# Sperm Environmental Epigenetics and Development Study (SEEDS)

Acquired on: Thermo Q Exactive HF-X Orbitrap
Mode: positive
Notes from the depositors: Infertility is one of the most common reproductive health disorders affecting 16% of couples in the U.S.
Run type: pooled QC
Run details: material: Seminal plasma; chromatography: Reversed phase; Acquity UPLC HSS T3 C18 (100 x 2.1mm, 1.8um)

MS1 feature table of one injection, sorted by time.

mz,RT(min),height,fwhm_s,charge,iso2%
163.1117,9.53,4.2e6,4,-,-
141.0699,9.53,4.2e6,8,-,-
215.1430,9.53,4.1e6,4,-,-
107.0855,9.53,4.1e6,5,-,-
233.1535,9.53,4.1e6,8,-,-
207.1379,9.53,4.0e6,4,-,-
291.1952,9.53,4.0e6,9,-,-
181.1011,9.53,3.9e6,8,-,-
249.1484,9.53,3.9e6,4,-,-
135.0804,9.53,3.9e6,4,-,-
133.0648,9.53,3.8e6,8,-,-
121.0648,9.53,3.6e6,5,-,-
257.1534,9.53,3.2e6,4,-,-
221.1171,9.53,3.1e6,4,-,-
197.1325,9.53,3.0e6,4,-,-
203.1430,9.53,3.0e6,4,-,-
123.0805,9.53,2.9e6,6,-,-
173.1325,9.53,2.9e6,4,-,-
181.1223,9.53,2.9e6,4,-,-
370.1899,9.53,2.8e6,8,-,-
179.1066,9.53,2.8e6,5,-,-
161.1325,9.53,2.8e6,4,-,-
199.1481,9.53,2.7e6,4,-,-
427.1421,9.53,2.6e6,7,-,-
422.1385,9.53,2.6e6,7,-,-
235.1328,9.53,2.4e6,7,-,-
135.1168,9.53,2.2e6,8,-,-
395.1809,9.53,2.2e6,7,-,-
95.0491,9.53,2.2e6,5,-,-
251.1273,9.53,2.2e6,9,-,-
422.1485,9.53,2.1e6,8,-,-
221.1535,9.53,2.1e6,5,-,-
464.1498,9.53,2.1e6,8,-,-
193.1223,9.53,2.0e6,4,-,-
153.0699,9.53,1.8e6,5,-,-
123.0441,9.53,1.7e6,8,-,-
137.0962,9.53,1.6e6,6,-,-
165.0896,9.53,1.5e6,12,-,-
388.2010,9.53,1.4e6,7,-,-
111.0805,9.53,1.3e6,6,-,-
436.1543,9.53,1.2e6,8,-,-
163.0753,9.53,1.2e6,6,-,-
97.0648,9.53,1.1e6,9,-,-
125.0962,9.53,1.0e6,6,-,-
241.1586,9.53,1.0e6,5,-,-
177.1274,9.53,8.7e5,6,-,-
395.2401,9.54,6.6e6,4,-,-
93.0699,9.54,4.2e6,6,-,-
373.1984,9.54,2.6e6,6,-,-
812.1641,9.54,1.5e6,14,-,-
812.4148,9.54,1.3e6,12,-,-
85.0648,9.54,1.1e6,9,-,-
523.2726,9.57,2.9e6,8,2,-
247.1691,9.57,1.4e6,6,-,-
409.1896,9.59,1.7e7,4,1,-
289.2159,9.59,7.7e6,5,-,-
425.1620,9.59,6.3e6,4,-,-
271.2054,9.59,3.7e6,5,-,-
415.2065,9.59,3.4e6,4,-,-
406.1428,9.59,3.3e6,5,-,-
281.1898,9.59,2.9e6,4,-,-
427.1609,9.59,2.9e6,12,-,-
461.2145,9.59,1.7e6,8,-,-
259.1691,9.59,1.5e6,12,-,-
349.2007,9.61,7.6e6,28,-,-
378.2637,9.63,2.1e7,6,1,-
371.1826,9.63,1.1e7,6,1,-
199.0111,9.63,3.5e6,24,-,-
205.9876,9.63,3.3e6,25,-,-
157.0836,9.63,2.2e6,23,-,-
96.0420,9.63,1.0e6,20,-,-
365.1930,9.63,9.3e5,7,-,-
164.9801,9.63,9.2e5,28,-,-
166.9849,9.66,2.4e7,9,-,-
118.1226,9.66,2.3e7,6,-,-
196.0029,9.66,2.0e7,20,1,-
118.9790,9.66,1.9e7,13,1,-
132.9583,9.66,1.5e7,12,1,-
134.1176,9.66,1.2e7,46,-,-
136.9896,9.66,5.2e6,24,-,-
125.0390,9.66,3.3e6,23,-,-
154.9557,9.66,2.8e6,22,-,-
161.0121,9.66,2.5e6,24,-,-
191.1043,9.66,2.5e6,6,-,-
193.0836,9.66,1.6e6,6,-,-
83.0216,9.66,1.4e6,10,-,-
245.9851,9.66,1.3e6,19,-,-
183.1380,9.66,9.2e5,5,-,-
545.2859,9.68,2.2e6,10,2,-
407.2038,9.68,1.4e6,5,-,-
207.0991,9.68,1.2e6,9,-,-
155.1067,9.71,1.6e6,9,-,-
116.9839,9.71,1.2e6,76,-,-
498.2852,9.71,1.0e6,9,-,-
403.2097,9.71,9.4e5,27,-,-
463.3166,9.74,1.9e6,5,-,-
864.0326,9.74,1.8e6,10,-,-
863.8315,9.74,1.7e6,10,1,-
864.2331,9.74,1.6e6,13,-,-
863.6310,9.74,1.3e6,9,1,-
273.1846,9.76,2.6e7,4,1,-
380.2792,9.76,2.1e7,4,-,-
409.1895,9.76,2.1e7,6,1,-
281.1897,9.76,1.8e7,4,-,-
255.1741,9.76,9.2e6,4,-,-
415.2064,9.76,7.1e6,4,-,-
425.1617,9.76,6.4e6,6,-,-
263.2003,9.76,6.0e6,4,-,-
407.1514,9.76,4.8e6,4,-,-
219.1379,9.76,4.6e6,4,-,-
291.1952,9.76,4.6e6,4,-,-
131.0856,9.76,4.3e6,4,-,-
81.0699,9.76,4.2e6,6,-,-
95.0855,9.76,3.8e6,6,-,-
91.0542,9.76,3.6e6,7,-,-
187.1117,9.76,3.5e6,4,-,-
205.1222,9.76,3.4e6,4,-,-
259.1691,9.76,3.3e6,7,-,-
129.0699,9.76,3.3e6,4,-,-
203.1065,9.76,3.3e6,4,-,-
171.1168,9.76,3.2e6,6,-,-
217.1222,9.76,3.1e6,4,-,-
98.3043,9.76,2.9e6,7,-,-
145.1012,9.76,2.9e6,6,-,-
117.0699,9.76,2.7e6,6,-,-
157.1012,9.76,2.6e6,4,-,-
105.0699,9.76,2.6e6,6,-,-
201.1273,9.76,2.3e6,6,-,-
185.0961,9.76,2.2e6,4,-,-
128.0621,9.76,2.2e6,4,-,-
143.0856,9.76,2.1e6,6,-,-
271.2053,9.76,2.0e6,9,-,-
169.1012,9.76,1.9e6,4,-,-
185.1325,9.76,1.8e6,6,-,-
159.1168,9.76,1.8e6,9,-,-
119.0856,9.76,1.6e6,6,-,-
375.2136,9.76,1.4e6,4,-,-
465.3321,9.76,1.4e6,4,-,-
245.1899,9.76,1.3e6,7,-,-
115.0543,9.76,1.3e6,4,-,-
193.1220,9.76,1.3e6,4,-,-
94.0413,9.76,1.2e6,6,-,-
93.0699,9.76,1.1e6,6,-,-
161.0961,9.76,1.1e6,7,-,-
181.1222,9.76,9.6e5,4,-,-
466.3161,9.78,2.6e7,6,1,-
333.2057,9.78,2.5e7,6,1,-
315.1952,9.78,2.3e7,6,1,-
464.3005,9.78,1.8e7,6,1,-
297.1847,9.78,1.1e7,6,1,-
407.1739,9.78,5.6e6,7,1,-
488.2981,9.78,4.4e6,9,-,-
261.1847,9.78,3.9e6,7,-,-
209.1147,9.78,3.3e6,6,-,-
257.1533,9.78,2.1e6,9,-,-
271.1690,9.78,2.0e6,7,-,-
423.1463,9.78,1.8e6,10,-,-
243.1742,9.78,1.6e6,6,-,-
287.2003,9.78,1.6e6,6,-,-
279.1741,9.78,1.5e6,7,-,-
289.1796,9.78,1.4e6,6,-,-
404.1279,9.78,1.4e6,9,-,-
269.1897,9.78,1.2e6,9,-,-
413.1907,9.78,1.2e6,7,-,-
864.4334,9.78,1.2e6,13,-,-
183.0992,9.78,1.2e6,7,-,-
213.1273,9.78,1.2e6,7,-,-
173.0961,9.78,1.2e6,7,-,-
191.1066,9.78,1.1e6,7,-,-
425.1467,9.78,1.1e6,10,-,-
405.1362,9.78,1.0e6,7,-,-
443.2373,9.78,9.7e5,9,-,-
149.0961,9.78,9.4e5,9,-,-
567.2987,9.81,2.4e6,9,2,-
223.0939,9.81,1.1e6,9,-,-
132.9582,9.88,1.3e7,7,1,-
380.2791,9.88,3.6e6,6,-,-
373.1982,9.93,8.5e6,9,1,-
466.3161,9.93,7.0e6,9,1,-
486.2822,9.93,3.9e6,4,-,-
500.3004,9.94,2.2e7,5,-,-
779.4253,9.94,1.8e7,3,-,-
91.0542,9.94,1.8e7,5,-,-
265.2159,9.94,1.6e7,8,-,-
145.1012,9.94,1.5e7,5,1,-
105.0699,9.94,1.4e7,5,-,-
257.1896,9.94,1.4e7,3,-,-
425.1617,9.94,1.4e7,5,1,45
201.1272,9.94,1.3e7,5,-,-
175.1117,9.94,1.3e7,5,-,-
219.1378,9.94,1.2e7,5,-,-
159.1168,9.94,1.2e7,5,-,-
131.0856,9.94,1.2e7,5,-,-
147.1168,9.94,1.1e7,5,-,-
259.1690,9.94,1.1e7,5,1,-
245.1898,9.94,1.1e7,5,-,-
98.3043,9.94,1.0e7,5,-,-
121.1012,9.94,1.0e7,5,-,-
406.1433,9.94,8.9e6,5,-,-
275.1638,9.94,8.7e6,6,-,-
117.0699,9.94,8.6e6,5,-,-
309.2058,9.94,8.5e6,5,-,-
171.1167,9.94,8.4e6,5,-,-
217.1222,9.94,8.3e6,6,-,-
129.0699,9.94,8.0e6,5,-,-
95.0855,9.94,8.0e6,5,-,-
257.1533,9.94,8.0e6,5,-,-
189.1273,9.94,7.9e6,5,-,-
409.1980,9.94,7.9e6,8,-,-
119.0856,9.94,7.7e6,5,-,-
163.1117,9.94,7.0e6,5,-,-
205.1222,9.94,6.7e6,6,-,-
763.4608,9.94,6.6e6,3,-,-
98.3053,9.94,6.5e6,8,-,-
221.1534,9.94,6.4e6,3,-,-
367.2476,9.94,6.4e6,6,-,-
94.0413,9.94,6.3e6,5,-,-
143.0855,9.94,6.2e6,5,-,-
235.1326,9.94,6.2e6,5,-,-
128.0621,9.94,6.1e6,5,-,-
233.1534,9.94,6.1e6,5,-,-
173.1325,9.94,5.9e6,6,-,-
187.1117,9.94,5.9e6,6,-,-
407.1518,9.94,5.6e6,5,-,-
109.0648,9.94,5.4e6,5,-,-
107.0491,9.94,5.3e6,5,-,-
255.1740,9.94,5.3e6,5,-,-
415.2062,9.94,5.3e6,5,-,-
293.2107,9.94,5.2e6,8,-,-
183.1168,9.94,5.1e6,6,-,-
157.1012,9.94,5.1e6,5,-,-
247.1690,9.94,5.1e6,3,-,-
133.1012,9.94,4.9e6,6,-,-
207.1378,9.94,4.8e6,5,-,-
185.1324,9.94,4.8e6,5,-,-
107.0855,9.94,4.6e6,5,-,-
115.0542,9.94,4.6e6,6,-,-
239.1792,9.94,4.4e6,3,-,-
203.1429,9.94,4.4e6,3,-,-
191.1066,9.94,4.2e6,6,-,-
93.0699,9.94,4.2e6,5,-,-
287.2003,9.94,4.1e6,5,-,-
135.1168,9.94,3.9e6,5,-,-
199.1116,9.94,3.9e6,6,-,-
372.2054,9.94,3.9e6,8,-,-
209.1167,9.94,3.8e6,5,-,-
155.0855,9.94,3.8e6,8,-,-
109.1012,9.94,3.7e6,6,-,-
133.0648,9.94,3.7e6,6,-,-
193.1223,9.94,3.7e6,5,-,-
141.0698,9.94,3.6e6,3,-,-
145.0648,9.94,3.4e6,5,-,-
147.0804,9.94,3.4e6,5,-,-
231.1378,9.94,3.4e6,6,-,-
169.1011,9.94,3.3e6,6,-,-
307.2264,9.94,3.3e6,8,-,-
177.1274,9.94,3.3e6,3,-,-
424.1539,9.94,3.1e6,8,-,-
121.0648,9.94,3.1e6,5,-,-
161.0960,9.94,3.1e6,5,-,-
247.2054,9.94,3.0e6,3,-,-
85.0648,9.94,2.9e6,5,-,-
229.1585,9.94,2.8e6,3,-,-
191.1429,9.94,2.8e6,3,-,-
187.1481,9.94,2.8e6,3,-,-
397.1962,9.94,2.7e6,8,-,-
161.1324,9.94,2.5e6,8,-,-
81.0699,9.94,2.5e6,6,-,-
173.0961,9.94,2.5e6,6,-,-
123.0804,9.94,2.4e6,6,-,-
429.1575,9.94,2.4e6,6,-,-
149.0961,9.94,2.3e6,5,-,-
195.1379,9.94,2.3e6,8,-,-
203.1065,9.94,2.3e6,5,-,-
135.0804,9.94,2.3e6,6,-,-
241.1584,9.94,2.2e6,3,-,-
199.1480,9.94,2.2e6,3,-,-
302.2324,9.94,1.9e6,5,-,-
424.1641,9.94,1.9e6,8,-,-
165.1274,9.94,1.9e6,3,-,-
111.0804,9.94,1.9e6,5,-,-
95.0491,9.94,1.9e6,5,-,-
235.1691,9.94,1.8e6,5,-,-
175.1481,9.94,1.8e6,3,-,-
253.1425,9.94,1.7e6,9,-,-
217.1586,9.94,1.7e6,3,-,-
429.1756,9.94,1.5e6,10,-,-
209.1535,9.94,1.5e6,3,-,-
153.0907,9.94,1.4e6,8,-,-
137.0961,9.94,1.4e6,8,-,-
125.0961,9.94,1.2e6,6,-,-
181.1222,9.94,1.2e6,5,-,-
237.1483,9.94,1.1e6,3,-,-
239.1428,9.94,1.1e6,5,-,-
213.1273,9.94,1.0e6,4,-,-
223.1322,9.94,9.5e5,5,-,-
179.1063,9.94,9.5e5,9,-,-
151.1118,9.94,8.2e5,9,-,-
200.1644,9.96,3.7e6,6,-,-
589.8136,9.96,1.1e6,10,2,-
254.1724,9.99,3.9e6,6,-,-
589.3117,9.99,3.0e6,8,1,-
222.1463,9.99,2.5e6,5,-,-
385.2194,9.99,1.0e6,15,-,-
490.2910,10.01,2.6e7,5,-,-
261.1847,10.01,5.4e6,5,-,-
155.1067,10.01,2.5e6,8,-,-
115.0754,10.01,9.3e5,10,-,-
195.0992,10.03,4.5e6,10,-,-
378.2636,10.03,3.0e6,6,-,-
321.1670,10.05,2.1e7,4,-,-
263.1639,10.05,2.0e7,4,-,-
245.1535,10.05,1.2e7,4,-,-
281.1745,10.05,5.2e6,4,-,-
203.0525,10.05,1.7e6,4,-,-
265.1796,10.08,1.5e7,4,-,-
498.2850,10.08,9.1e6,6,-,-
117.0910,10.08,5.1e6,40,-,-
611.3249,10.08,2.1e6,10,2,-
380.2793,10.10,1.4e6,6,-,-
173.0288,10.13,1.9e7,38,-,-
492.3066,10.13,8.7e6,5,-,-
134.9965,10.13,8.4e6,24,-,-
465.3040,10.13,2.3e6,6,-,-
463.2300,10.13,8.8e5,6,-,-
423.2373,10.13,8.1e5,6,-,-
463.2801,10.15,3.3e6,8,-,-
237.1095,10.15,1.3e6,8,-,-
152.9693,10.15,9.0e5,130,-,-
317.2108,10.18,2.2e7,9,1,-
335.2213,10.18,2.0e7,9,1,-
299.2003,10.18,1.7e7,8,1,-
409.1895,10.18,8.3e6,8,1,-
263.2003,10.18,5.9e6,8,-,-
273.1846,10.18,4.0e6,10,1,-
422.2535,10.18,3.3e6,6,-,-
289.2159,10.18,2.6e6,9,-,-
121.1012,10.18,2.3e6,11,-,-
425.1620,10.18,2.3e6,8,-,-
427.1622,10.18,1.5e6,8,-,-
281.1897,10.18,1.4e6,11,-,-
245.1898,10.18,1.3e6,6,-,-
251.1251,10.18,9.3e5,5,-,-
371.1826,10.20,2.4e7,8,1,-
331.1900,10.20,8.2e6,14,1,-
313.1795,10.20,5.0e6,8,1,-
500.3006,10.20,2.7e6,6,-,-
291.1952,10.20,1.8e6,9,-,-
633.3382,10.20,1.5e6,9,2,-
213.1096,10.20,1.1e6,11,-,-
429.8883,10.20,1.1e6,12,3,-
387.1476,10.20,8.8e5,11,-,-
118.1226,10.23,2.5e7,47,-,-
163.9766,10.23,2.5e7,34,1,-
151.0052,10.23,1.8e7,19,-,-
132.9583,10.23,1.5e7,45,-,-
136.9896,10.23,5.5e6,25,-,-
207.1354,10.23,5.3e6,6,-,-
154.9557,10.23,3.1e6,23,-,-
196.0028,10.25,2.2e7,22,-,-
127.0347,10.25,6.0e6,133,-,-
125.0390,10.25,3.1e6,120,-,-
225.1096,10.28,1.0e7,5,-,-
375.2138,10.28,9.4e6,5,-,-
498.2848,10.28,3.5e6,6,-,-
139.1118,10.28,2.4e6,74,-,-
424.2692,10.30,2.3e6,5,-,-
432.2743,10.33,2.2e6,9,-,-
444.5636,10.33,1.0e6,15,3,-
365.2320,10.35,1.1e7,4,-,-
395.2402,10.35,7.2e6,4,-,-
392.2428,10.35,6.6e6,6,-,-
421.1895,10.35,3.2e6,7,-,-
179.1043,10.35,1.2e6,10,-,-
655.3514,10.35,1.1e6,10,2,-
261.1847,10.35,8.9e5,9,-,-
331.2087,10.35,8.5e5,13,-,-
405.1358,10.38,1.2e7,7,1,55
349.2007,10.38,7.0e6,6,1,-
387.1252,10.38,5.8e6,7,-,-
347.2214,10.38,3.9e6,6,-,-
386.1171,10.38,3.2e6,9,-,-
215.1066,10.38,2.6e6,6,-,-
436.1542,10.38,2.6e6,7,-,-
145.1012,10.38,2.5e6,6,-,-
107.0492,10.38,2.0e6,7,-,-
435.1688,10.38,1.9e6,7,-,-
446.1390,10.38,1.9e6,4,-,-
404.1279,10.38,1.6e6,7,-,-
161.0961,10.38,1.5e6,6,-,-
271.1690,10.38,1.4e6,6,-,-
149.0962,10.38,1.3e6,9,-,-
133.1012,10.38,1.1e6,12,-,-
107.0855,10.38,1.0e6,7,-,-
723.4082,10.40,2.3e7,6,-,-
279.1741,10.40,1.6e7,6,1,-
213.1273,10.40,1.4e7,6,-,-
395.1803,10.40,1.2e7,7,1,-
93.2979,10.40,7.9e6,6,-,-
231.1379,10.40,7.8e6,4,-,-
